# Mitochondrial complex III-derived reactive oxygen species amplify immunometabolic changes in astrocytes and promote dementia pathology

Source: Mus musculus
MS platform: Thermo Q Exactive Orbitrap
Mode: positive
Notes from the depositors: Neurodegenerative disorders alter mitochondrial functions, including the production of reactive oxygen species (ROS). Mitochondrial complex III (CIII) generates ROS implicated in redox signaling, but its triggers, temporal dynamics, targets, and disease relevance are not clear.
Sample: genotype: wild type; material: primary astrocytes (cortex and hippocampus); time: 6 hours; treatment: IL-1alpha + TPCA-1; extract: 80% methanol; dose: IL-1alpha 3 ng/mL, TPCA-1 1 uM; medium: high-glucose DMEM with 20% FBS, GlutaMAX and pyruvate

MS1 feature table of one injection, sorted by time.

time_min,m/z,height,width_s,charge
9.31,247.078,3.8e4,13,-
9.33,363.099,2.1e5,13,1
9.33,147.076,1.4e5,16,-
9.33,119.083,3.5e4,40,-
9.35,203.015,9.3e4,16,-
9.35,385.081,9.1e4,13,1
9.35,284.135,3.6e4,12,-
9.35,117.066,3.1e4,35,-
9.35,100.112,3.0e4,36,-
9.38,240.095,1.5e5,14,-
9.38,387.134,1.4e5,12,1
9.38,309.041,1.4e5,23,-
9.38,303.032,7.4e4,19,-
9.38,369.061,6.3e4,19,-
9.38,325.014,5.1e4,19,-
9.38,100.039,3.5e4,37,-
9.38,384.149,3.3e4,16,-
9.38,349.047,3.2e4,18,-
9.38,254.102,3.0e4,25,-
9.38,409.116,3.0e4,13,-
9.40,127.050,2.1e5,10,-
9.40,429.070,3.4e4,18,-
9.40,344.058,3.2e4,18,-
9.40,328.072,3.0e4,22,-
9.40,203.183,3.0e4,36,-
9.42,262.077,4.5e4,23,-
9.42,369.049,3.7e4,21,-
9.46,128.953,1.1e5,31,-
9.46,457.111,6.4e4,14,-
9.46,165.058,4.4e4,30,-
9.48,243.983,5.5e4,31,-
9.48,165.045,3.9e4,13,-
9.51,103.086,2.3e5,43,-
9.51,247.003,2.1e5,32,-
9.51,204.123,4.6e4,42,-
9.51,262.977,3.1e4,34,-
9.53,106.086,3.8e5,19,1
9.53,153.050,3.1e4,31,-
9.55,142.948,7.6e4,33,-
9.55,183.043,4.7e4,11,-
